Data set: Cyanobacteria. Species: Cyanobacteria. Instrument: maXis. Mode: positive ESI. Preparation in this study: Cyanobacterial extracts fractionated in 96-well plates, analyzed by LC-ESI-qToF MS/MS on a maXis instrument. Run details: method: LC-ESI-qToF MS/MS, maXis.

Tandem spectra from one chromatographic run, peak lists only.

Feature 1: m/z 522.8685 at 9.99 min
Product m/z:
481.326 270.325 482.331 272.326 520.583 209.149 226.957 521.344 479.245 486.366
INTENSITY:
100.00 86.80 38.37 35.24 33.96 32.71 32.71 32.08 31.46 31.46

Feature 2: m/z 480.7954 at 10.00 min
Product m/z:
441.333 166.103 442.336 411.225 195.066 228.241 460.405 411.075 461.404 444.356
INTENSITY:
100.00 14.87 14.41 13.51 11.71 10.81 10.81 10.36 10.13 9.68

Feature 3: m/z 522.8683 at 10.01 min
Product m/z:
481.325 482.326 521.224 520.581 270.316 271.317 483.328 520.977 309.120 385.817
INTENSITY:
100.00 89.47 54.60 52.65 50.00 42.78 35.53 35.53 31.59 31.59

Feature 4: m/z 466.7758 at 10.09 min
Product m/z:
465.232 197.986 332.829 425.343 464.308 341.072 463.774 427.298 332.075 381.177
INTENSITY:
100.00 74.06 72.77 68.86 66.28 64.95 62.36 61.07 59.78 58.45

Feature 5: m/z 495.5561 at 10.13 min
Product m/z:
226.951 493.290 493.556 262.904 268.958 492.562 409.370 434.264 337.184 437.287
INTENSITY:
100.00 25.89 23.53 21.17 20.00 18.82 18.04 18.04 17.65 17.65

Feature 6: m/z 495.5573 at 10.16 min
Product m/z:
226.952 158.964 288.925 493.287 413.269 294.936 469.533 135.114 303.236 303.167
INTENSITY:
100.00 22.42 18.87 18.87 18.00 14.75 13.87 13.57 13.57 13.28

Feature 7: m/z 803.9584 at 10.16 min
Product m/z:
413.266 414.269 301.142 415.267
INTENSITY:
100.00 30.44 11.66 5.65

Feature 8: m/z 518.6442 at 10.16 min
Product m/z:
361.192 473.319 474.319 305.127 413.252 130.159 270.314 362.192 452.381 129.981
INTENSITY:
100.00 63.18 49.66 30.40 30.08 27.37 27.37 25.68 19.93 18.92

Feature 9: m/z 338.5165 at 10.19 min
Product m/z:
321.315 303.306 135.000 322.315 139.111 149.133 282.285 219.211 227.161 198.195
INTENSITY:
100.00 51.90 38.45 38.45 37.00 29.33 28.83 26.90 26.43 25.95

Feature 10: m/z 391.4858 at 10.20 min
Product m/z:
149.024 150.026 151.030 167.037 110.065 223.134 325.054 389.204 185.895 114.931
INTENSITY:
100.00 24.44 14.60 11.90 10.95 9.20 8.57 8.57 8.25 8.09

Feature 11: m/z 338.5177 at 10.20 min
Product m/z:
321.318 303.309 268.256 322.318 265.256 139.149 251.237 296.295 121.102 125.130
INTENSITY:
100.00 77.17 33.65 33.65 27.61 25.07 25.07 25.07 24.76 24.76

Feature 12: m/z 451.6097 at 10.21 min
Product m/z:
413.267 413.343 414.279 449.337 275.164 432.289 210.174 320.874 409.258 270.972
INTENSITY:
100.00 65.96 34.04 30.22 25.54 24.69 22.56 22.56 21.71 20.01

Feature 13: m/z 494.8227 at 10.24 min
Product m/z:
226.952 128.107 239.138 362.949 409.213 459.392 297.066 439.211 226.112 242.281
INTENSITY:
100.00 20.85 20.85 18.15 18.15 18.15 17.76 17.76 17.37 16.98

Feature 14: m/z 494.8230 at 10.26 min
Product m/z:
226.952 492.544 158.962 362.928 360.323 371.255 492.299 452.849 361.802 476.216
INTENSITY:
100.00 58.75 56.25 45.00 43.75 43.12 40.62 35.62 32.50 30.63

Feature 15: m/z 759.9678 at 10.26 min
Product m/z:
391.279 392.280 360.324 216.922 181.023 107.086 268.847 288.857 393.294 294.941
INTENSITY:
100.00 48.85 30.79 16.89 12.04 11.57 11.11 11.11 10.88 10.19

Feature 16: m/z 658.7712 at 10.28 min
Product m/z:
486.280 426.267 246.147 487.292 292.149 229.120 293.156 203.150 442.700 456.845
INTENSITY:
100.00 52.98 49.38 43.96 42.75 40.35 36.12 35.53 35.53 34.92

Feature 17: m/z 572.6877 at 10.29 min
Product m/z:
569.311 248.127 460.266 570.326 317.171 175.109 288.119 202.121 249.131 193.127
INTENSITY:
100.00 71.05 68.44 67.56 66.69 65.82 62.29 61.42 57.05 50.91

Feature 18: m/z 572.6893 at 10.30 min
Product m/z:
202.119 248.127 569.312 400.240 570.349 230.118 460.268 513.375 401.246 348.142
INTENSITY:
100.00 85.74 80.98 66.67 62.71 57.95 57.16 52.41 48.42 47.62

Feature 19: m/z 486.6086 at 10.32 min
Product m/z:
375.232 450.271 484.301 210.114 483.540 240.907 351.206 454.333 480.565 484.374
INTENSITY:
100.00 93.09 88.91 80.56 73.65 70.84 70.84 70.84 70.84 69.47

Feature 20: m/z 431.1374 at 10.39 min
Product m/z:
226.951 428.297 415.264 429.327 311.298 227.956 429.291 362.926 174.100 90.976
INTENSITY:
100.00 20.98 15.21 15.21 14.16 13.11 12.41 11.02 10.66 9.27

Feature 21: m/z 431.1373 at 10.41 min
Product m/z:
226.951 429.315 362.922 428.295 158.963 294.937 183.120 228.167 393.353 259.118
INTENSITY:
100.00 17.70 13.82 12.84 12.45 12.45 11.09 10.70 10.12 9.34

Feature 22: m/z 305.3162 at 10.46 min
Product m/z:
303.141 303.107 237.998 290.890 161.130 216.914
INTENSITY:
100.00 64.57 54.42 51.91 49.36 49.36

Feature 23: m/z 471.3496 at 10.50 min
Product m/z:
469.386 172.115 452.334 469.242 222.905 226.960 265.964 421.430 469.120 166.093
INTENSITY:
100.00 35.60 18.43 18.23 12.71 12.71 12.29 12.29 12.08 11.44

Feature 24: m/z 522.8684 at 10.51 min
Product m/z:
520.581 270.317 480.509 520.320 477.320 210.792 272.324 464.885 501.259 451.209
INTENSITY:
100.00 87.88 69.99 62.86 42.13 39.28 35.71 35.71 35.71 35.00

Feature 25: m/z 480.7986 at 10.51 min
Product m/z:
228.236 287.149 256.308 259.112 256.271 247.238 241.096 441.537 270.324 477.543
INTENSITY:
100.00 77.77 66.64 60.47 59.26 58.01 56.80 55.55 54.30 54.30

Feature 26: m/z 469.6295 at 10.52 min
Product m/z:
172.115 466.538 265.971 466.860 252.054 467.548 466.766 171.015 423.085 427.280
INTENSITY:
100.00 84.64 62.06 51.09 47.44 45.27 43.06 40.15 36.50 36.50

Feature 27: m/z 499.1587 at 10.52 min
Product m/z:
226.950 158.962 362.929 277.144 496.814 496.572 496.327 496.708 228.952 388.855
INTENSITY:
100.00 14.58 12.87 12.70 11.83 11.66 10.80 9.61 8.75 8.58

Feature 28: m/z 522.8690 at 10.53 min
Product m/z:
270.315 480.511 226.950 520.567 521.343 503.302 520.321 185.134 422.716 519.306
INTENSITY:
100.00 88.40 63.42 63.42 60.72 58.94 58.94 50.93 50.93 48.23

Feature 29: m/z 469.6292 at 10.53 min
Product m/z:
466.533 467.536 265.964 467.352 467.310 351.094 467.812 103.982 297.221 401.937
INTENSITY:
100.00 69.63 68.28 48.65 40.54 38.51 33.11 29.73 29.73 29.73

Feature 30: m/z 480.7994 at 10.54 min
Product m/z:
441.294 177.123 268.198 353.218 290.903 273.091 141.160 197.147 316.167 102.089
INTENSITY:
100.00 40.81 39.48 34.88 34.22 33.57 32.25 30.93 29.61 28.95

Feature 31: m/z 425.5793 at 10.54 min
Product m/z:
379.128 352.900 217.136 116.069 269.235 406.140 355.244 120.983 309.338 190.143
INTENSITY:
100.00 86.86 81.93 80.29 78.66 77.03 70.46 68.83 67.20 65.57

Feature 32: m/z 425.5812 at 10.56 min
Product m/z:
423.216 173.082 360.951 407.311 296.323 354.288 423.260 168.950 353.322 107.080
INTENSITY:
100.00 93.27 68.95 68.95 66.24 64.88 63.52 62.19 60.83 59.48

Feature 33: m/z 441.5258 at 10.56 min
Product m/z:
226.948 400.359 439.276 306.923 438.240 208.068 375.160 239.923 288.921 183.117
INTENSITY:
100.00 76.23 62.49 61.22 60.01 58.74 57.47 56.26 56.26 54.99

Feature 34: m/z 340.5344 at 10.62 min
Product m/z:
338.354 231.790 171.062 185.898 289.767 301.206 135.005 191.132 158.154 89.073
INTENSITY:
100.00 98.29 93.41 86.82 78.68 75.39 72.09 70.47 68.84 67.21

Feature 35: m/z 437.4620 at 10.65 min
Product m/z:
434.736 184.885 435.264 266.217 357.294 435.745 206.053 226.942 370.267 249.914
INTENSITY:
100.00 90.77 89.27 86.16 84.66 73.88 69.26 69.26 69.26 67.70

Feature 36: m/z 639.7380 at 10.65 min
Product m/z:
226.952 283.265 569.314 636.444 149.020 547.199 441.320 601.359 234.895 508.123
INTENSITY:
100.00 85.73 70.57 50.00 49.11 49.11 46.44 46.44 43.75 43.75

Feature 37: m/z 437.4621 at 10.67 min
Product m/z:
434.329 320.869 232.977 435.312 189.022 328.837 279.024 315.164 109.096 327.266
INTENSITY:
100.00 76.12 72.48 55.94 51.37 49.52 44.96 44.96 43.10 42.18

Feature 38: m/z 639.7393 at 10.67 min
Product m/z:
226.952 283.263 391.192 637.385 432.833 531.476 638.174 184.898 319.175 385.192
INTENSITY:
100.00 85.55 81.91 79.52 66.25 62.65 62.65 60.26 60.26 60.26

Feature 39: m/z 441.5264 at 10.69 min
Product m/z:
226.950 214.261 245.050 406.718 438.791 262.887 325.057 438.486 399.228 439.161
INTENSITY:
100.00 85.05 74.61 74.61 73.11 71.67 67.17 65.67 64.17 64.17

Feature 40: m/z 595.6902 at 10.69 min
Product m/z:
593.402 226.954 282.315 213.089 529.324 592.400 169.085 554.892 184.888 305.952
INTENSITY:
100.00 37.44 36.88 34.07 34.07 33.54 32.98 32.42 30.17 27.38

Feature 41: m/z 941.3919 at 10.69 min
Product m/z:
522.595 226.952 523.597 524.602 634.878 430.917 770.837 486.299 249.191
INTENSITY:
100.00 30.25 24.26 9.58 5.62 5.39 4.57 4.34 4.27

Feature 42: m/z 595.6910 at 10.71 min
Product m/z:
593.399 226.950 509.294 562.360 532.378 149.129 229.006 456.845 525.280 388.864
INTENSITY:
100.00 66.84 39.79 37.74 35.72 28.06 28.06 28.06 28.06 27.03

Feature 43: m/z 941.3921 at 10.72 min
Product m/z:
522.595 523.601 226.951 524.597 430.938 362.919 158.961 939.601 566.881 457.290
INTENSITY:
100.00 27.00 20.91 7.33 6.17 6.02 5.63 5.55 5.40 4.63

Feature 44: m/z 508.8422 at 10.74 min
Product m/z:
507.329 441.295 442.301 256.262 507.207 442.347 314.184 271.139 271.312 465.399
INTENSITY:
100.00 97.16 51.88 22.79 22.46 21.52 17.41 17.08 16.45 16.45

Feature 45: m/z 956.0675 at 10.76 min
Product m/z:
226.946 522.600 486.914 337.053 474.933 858.363 150.124 228.955 309.995 448.984
INTENSITY:
100.00 76.01 74.69 68.03 64.02 62.70 60.01 60.01 58.68 58.68

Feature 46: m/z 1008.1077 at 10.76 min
Product m/z:
939.595 940.596 941.599 226.952 942.605 363.925 939.815 156.900 943.590 586.601
INTENSITY:
100.00 88.87 24.77 13.02 9.74 8.57 6.81 6.69 5.98 5.63

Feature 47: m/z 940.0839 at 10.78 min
Product m/z:
522.596 523.600 661.404 226.949 528.313 524.600 935.627 634.874 937.664 936.634
INTENSITY:
100.00 38.10 21.06 20.07 18.13 15.74 14.33 9.44 9.33 9.12

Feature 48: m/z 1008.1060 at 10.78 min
Product m/z:
939.594 940.598 941.597 226.950 942.599 651.823 872.800 362.931 996.674 402.931
INTENSITY:
100.00 54.25 28.12 15.32 14.61 5.95 5.24 5.14 4.94 4.84

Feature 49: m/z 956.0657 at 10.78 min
Product m/z:
441.299 362.923 760.815 289.131 582.877 265.962 699.569 379.214 107.965 331.172
INTENSITY:
100.00 95.98 78.65 77.32 75.99 71.97 65.29 63.97 62.64 62.64

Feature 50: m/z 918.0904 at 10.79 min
Product m/z:
527.298 415.172 749.420 471.240 750.427 693.356 416.175 472.244 430.912 226.949
INTENSITY:
100.00 56.15 49.90 29.64 26.51 22.84 20.26 17.31 16.58 15.83

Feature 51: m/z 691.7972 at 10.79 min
Product m/z:
269.098 251.083 632.430 689.514 252.094 420.886 362.921 192.890 464.237 223.099
INTENSITY:
100.00 98.06 94.06 81.19 79.25 78.25 77.25 62.41 57.44 56.44

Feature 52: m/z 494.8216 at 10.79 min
Product m/z:
226.949 362.928 492.551 492.297 455.306 294.955 189.069 380.808 430.904 210.108
INTENSITY:
100.00 59.06 53.39 46.13 35.24 30.58 24.36 23.32 23.32 22.81

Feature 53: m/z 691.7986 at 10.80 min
Product m/z:
251.087 233.082 226.947 689.525 688.480 271.078 158.965 520.285 205.086 223.086
INTENSITY:
100.00 73.00 62.83 62.18 55.41 51.37 49.32 47.98 40.56 36.50

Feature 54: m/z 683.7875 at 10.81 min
Product m/z:
226.950 613.337 681.427 131.850 682.125 336.279 593.323 611.487 311.303 294.948
INTENSITY:
100.00 69.28 48.02 45.65 43.31 42.52 41.73 41.73 40.15 36.22

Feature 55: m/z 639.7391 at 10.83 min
Product m/z:
283.264 226.947 265.960 255.233 637.477 569.312 430.912 636.521 164.002 330.244
INTENSITY:
100.00 99.17 75.58 62.57 59.36 57.70 49.58 47.95 45.51 45.51

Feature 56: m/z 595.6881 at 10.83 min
Product m/z:
362.935 525.288 566.885 320.875 593.408 593.526 526.299 592.375 592.451 593.365
INTENSITY:
100.00 96.23 91.30 88.84 83.91 80.22 77.75 77.75 77.75 74.06

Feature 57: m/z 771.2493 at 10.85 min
Product m/z:
226.950 498.900 430.914 158.964 362.929 566.883 288.168 634.876 714.496 767.478
INTENSITY:
100.00 84.38 68.21 57.53 53.75 30.35 22.83 21.10 20.81 19.65

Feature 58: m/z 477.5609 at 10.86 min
Product m/z:
441.296 475.328 459.290 474.263 121.062 392.175 474.826 256.305 337.152 167.004
INTENSITY:
100.00 61.13 60.21 51.86 40.75 40.75 40.75 39.82 39.82 38.89

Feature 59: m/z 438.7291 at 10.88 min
Product m/z:
371.163 214.249 253.969 315.158 369.200 436.514 419.243 409.077 278.202 242.280
INTENSITY:
100.00 59.57 54.25 52.15 52.15 52.15 51.07 47.88 43.63 41.48

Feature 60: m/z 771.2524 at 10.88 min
Product m/z:
226.952 498.901 430.912 362.925 566.888 634.877 158.963 602.363 702.393 769.553
INTENSITY:
100.00 34.13 31.52 24.13 23.47 22.61 20.65 15.22 14.78 12.61
